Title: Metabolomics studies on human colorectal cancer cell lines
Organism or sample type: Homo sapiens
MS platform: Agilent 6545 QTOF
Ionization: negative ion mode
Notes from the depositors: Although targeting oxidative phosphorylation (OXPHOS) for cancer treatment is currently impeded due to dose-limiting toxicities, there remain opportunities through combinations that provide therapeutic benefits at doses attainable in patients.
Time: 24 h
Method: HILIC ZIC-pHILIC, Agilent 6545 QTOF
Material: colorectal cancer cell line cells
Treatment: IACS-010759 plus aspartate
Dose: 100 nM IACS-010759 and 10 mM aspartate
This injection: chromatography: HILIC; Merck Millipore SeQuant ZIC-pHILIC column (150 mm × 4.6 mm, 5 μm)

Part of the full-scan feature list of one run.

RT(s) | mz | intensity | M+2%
1731 | 241.964 | 5.7e3 | -
1731 | 241.983 | 3.2e3 | -
1731 | 652.111 | 2.7e3 | -
1732 | 301.930 | 2.8e3 | -
1733 | 518.872 | 5.1e3 | -
1734 | 513.187 | 2.8e3 | -
1734 | 744.977 | 2.5e3 | -
1735 | 500.148 | 2.5e3 | -
1735 | 344.998 | 3.9e3 | -
1736 | 111.013 | 4.1e3 | -
1737 | 331.000 | 4.1e3 | -
1737 | 162.956 | 3.7e3 | -
1737 | 257.928 | 3.7e3 | -
1737 | 499.952 | 2.4e3 | -
1737 | 79.958 | 5.0e3 | -
1737 | 265.150 | 4.8e3 | -
1737 | 472.943 | 4.1e3 | -
1737 | 312.191 | 3.5e3 | -
1737 | 471.116 | 3.4e3 | -
1737 | 500.150 | 3.1e3 | -
1737 | 79.968 | 2.5e3 | -
1738 | 251.049 | 6.3e3 | -
1738 | 209.027 | 3.2e3 | -
1738 | 635.107 | 2.5e3 | -
1739 | 485.131 | 8.9e3 | 20
1739 | 155.988 | 7.9e3 | -
1739 | 233.020 | 7.2e3 | -
1739 | 414.896 | 6.8e3 | -
1739 | 111.000 | 6.6e3 | -
1739 | 335.921 | 6.2e3 | -
1739 | 276.044 | 5.8e3 | -
1739 | 513.163 | 5.3e3 | -
1739 | 90.021 | 4.6e3 | -
1739 | 485.156 | 4.4e3 | -
1739 | 184.938 | 3.8e3 | -
1739 | 517.877 | 3.4e3 | -
1739 | 250.994 | 2.7e3 | -
1739 | 476.863 | 2.4e3 | -
1739 | 442.892 | 2.4e3 | -
1739 | 430.995 | 2.4e3 | -
1739 | 273.882 | 2.3e3 | -
1739 | 184.954 | 2.3e3 | -
1739 | 499.148 | 8.8e3 | -
1739 | 604.015 | 8.6e3 | 24
1739 | 339.220 | 7.9e3 | -
1739 | 415.875 | 4.5e3 | -
1739 | 343.056 | 4.4e3 | -
1739 | 109.942 | 4.2e3 | -
1739 | 276.063 | 3.0e3 | -
1739 | 398.885 | 3.0e3 | -
1739 | 395.889 | 3.0e3 | -
1739 | 412.825 | 2.6e3 | -
1739 | 451.101 | 2.4e3 | -
1739 | 570.840 | 2.4e3 | -
1739 | 358.879 | 2.4e3 | -
1739 | 502.837 | 2.3e3 | -
1739 | 109.955 | 2.3e3 | -
1739 | 563.860 | 2.3e3 | -
1740 | 436.109 | 9.3e3 | -
1740 | 137.954 | 6.4e3 | -
1740 | 326.034 | 5.9e3 | -
1740 | 499.173 | 5.1e3 | -
1740 | 254.022 | 4.4e3 | -
1740 | 355.075 | 3.4e3 | -
1740 | 541.473 | 3.3e3 | -
1740 | 233.038 | 3.3e3 | -
1740 | 313.170 | 3.2e3 | -
1740 | 312.901 | 2.5e3 | -
1740 | 534.577 | 2.5e3 | -
1740 | 162.971 | 2.3e3 | -
1741 | 494.991 | 5.0e3 | -
1741 | 306.076 | 2.7e3 | -
1741 | 561.865 | 2.5e3 | -
1741 | 253.528 | 2.4e3 | -
1741 | 669.108 | 2.4e3 | -
1741 | 166.070 | 2.3e3 | -
1741 | 349.873 | 3.4e3 | -
1741 | 100.946 | 2.6e3 | -
1741 | 178.911 | 2.6e3 | -
1741 | 381.904 | 2.4e3 | -
1742 | 364.915 | 3.0e3 | -
1742 | 332.923 | 2.7e3 | -
1742 | 132.938 | 2.7e3 | -
1743 | 332.902 | 5.9e3 | -
1743 | 164.002 | 2.3e3 | -
1746 | 209.025 | 2.6e3 | -
1747 | 342.048 | 2.3e3 | -
1748 | 276.046 | 2.4e3 | -
1748 | 303.115 | 2.3e3 | -
1749 | 604.141 | 3.1e3 | -
1749 | 165.019 | 1.1e4 | -
1750 | 376.035 | 2.5e3 | -
1751 | 406.924 | 4.2e3 | -
1751 | 254.001 | 3.3e3 | -
1751 | 173.958 | 2.6e3 | -
1751 | 360.037 | 2.3e3 | -
1751 | 328.944 | 3.3e3 | -
1752 | 208.042 | 7.7e3 | -
1752 | 494.994 | 6.4e3 | -
1752 | 254.021 | 4.1e3 | -
1753 | 209.009 | 3.5e3 | -
1753 | 854.166 | 2.4e3 | -
1754 | 544.086 | 2.2e3 | -
1754 | 347.124 | 3.5e3 | -
1755 | 240.014 | 3.4e3 | -
1755 | 147.009 | 2.3e3 | -
1755 | 525.575 | 2.2e3 | -
1756 | 594.988 | 3.1e3 | -
1756 | 257.940 | 2.5e3 | -
1756 | 331.000 | 3.9e3 | -
1756 | 189.048 | 3.0e3 | -
1756 | 338.993 | 2.8e3 | -
1756 | 327.183 | 2.5e3 | -
1757 | 165.036 | 6.9e3 | -
1757 | 96.977 | 6.6e3 | -
1757 | 265.149 | 4.6e3 | -
1757 | 335.036 | 4.3e3 | -
1757 | 444.995 | 4.3e3 | -
1757 | 310.906 | 4.0e3 | -
1757 | 335.057 | 3.4e3 | -
1757 | 635.114 | 3.0e3 | -
1757 | 543.846 | 3.0e3 | -
1757 | 398.864 | 3.0e3 | -
1757 | 391.115 | 2.7e3 | -
1757 | 456.829 | 2.5e3 | -
1757 | 272.902 | 2.3e3 | -
1758 | 485.133 | 7.7e3 | -
1758 | 121.029 | 7.3e3 | -
1758 | 328.924 | 6.4e3 | -
1758 | 292.910 | 4.3e3 | -
1758 | 485.157 | 4.0e3 | -
1758 | 411.112 | 3.2e3 | -
1758 | 451.101 | 2.6e3 | -
1758 | 408.899 | 2.3e3 | -
1758 | 440.895 | 5.3e3 | -
1758 | 156.004 | 4.2e3 | -
1758 | 472.946 | 3.9e3 | -
1758 | 635.073 | 2.6e3 | -
1758 | 376.052 | 2.3e3 | -
1759 | 517.061 | 2.6e3 | -
1759 | 298.156 | 2.4e3 | -
1759 | 276.063 | 2.4e3 | -
1759 | 543.584 | 2.3e3 | -
1759 | 334.543 | 2.2e3 | -
1760 | 397.083 | 6.1e3 | -
1760 | 338.899 | 6.1e3 | -
1760 | 406.923 | 5.9e3 | -
1760 | 355.078 | 3.8e3 | -
1760 | 471.116 | 3.3e3 | -
1760 | 328.943 | 2.9e3 | -
1760 | 534.579 | 2.6e3 | -
1760 | 513.189 | 2.6e3 | -
1760 | 267.180 | 2.3e3 | -
1761 | 247.461 | 8.4e3 | -
1761 | 292.892 | 6.9e3 | -
1761 | 135.960 | 6.0e3 | -
1761 | 396.887 | 5.8e3 | -
1761 | 335.922 | 4.4e3 | -
1761 | 189.032 | 4.1e3 | -
1761 | 257.924 | 3.7e3 | -
1761 | 517.851 | 3.4e3 | -
1761 | 617.105 | 3.0e3 | -
1761 | 474.866 | 3.0e3 | -
1761 | 500.150 | 2.8e3 | -
1761 | 475.839 | 2.6e3 | -
1761 | 669.109 | 2.6e3 | -
1761 | 109.942 | 2.2e3 | -
1762 | 436.110 | 1.0e4 | -
1762 | 518.849 | 7.0e3 | 36
1762 | 414.875 | 5.5e3 | -
1762 | 474.841 | 5.3e3 | -
1762 | 395.868 | 2.9e3 | -
1762 | 617.163 | 2.8e3 | -
1762 | 578.816 | 2.6e3 | -
1762 | 362.894 | 2.3e3 | -
1762 | 332.923 | 2.3e3 | -
1762 | 626.113 | 2.2e3 | -
1762 | 139.999 | 2.2e3 | -
1762 | 265.148 | 4.2e3 | -
1762 | 634.099 | 3.4e3 | -
1762 | 484.903 | 3.4e3 | -
1762 | 358.880 | 3.3e3 | -
1762 | 345.043 | 3.2e3 | -
1762 | 544.081 | 2.5e3 | -
1763 | 630.013 | 2.5e3 | -
1763 | 535.078 | 2.3e3 | -
1764 | 326.207 | 2.7e3 | -
1765 | 247.455 | 7.9e3 | -
1766 | 430.995 | 2.3e3 | -
1767 | 394.998 | 5.5e3 | -
1767 | 344.062 | 4.6e3 | -
1768 | 238.127 | 2.4e3 | -
1768 | 635.073 | 2.5e3 | -
1770 | 247.459 | 8.3e3 | -
1770 | 488.959 | 3.5e3 | -
1770 | 1171.978 | 2.5e3 | -
1771 | 604.114 | 8.2e3 | -
1772 | 444.997 | 5.9e3 | -
1773 | 373.104 | 2.8e3 | -
1773 | 194.923 | 2.7e3 | -
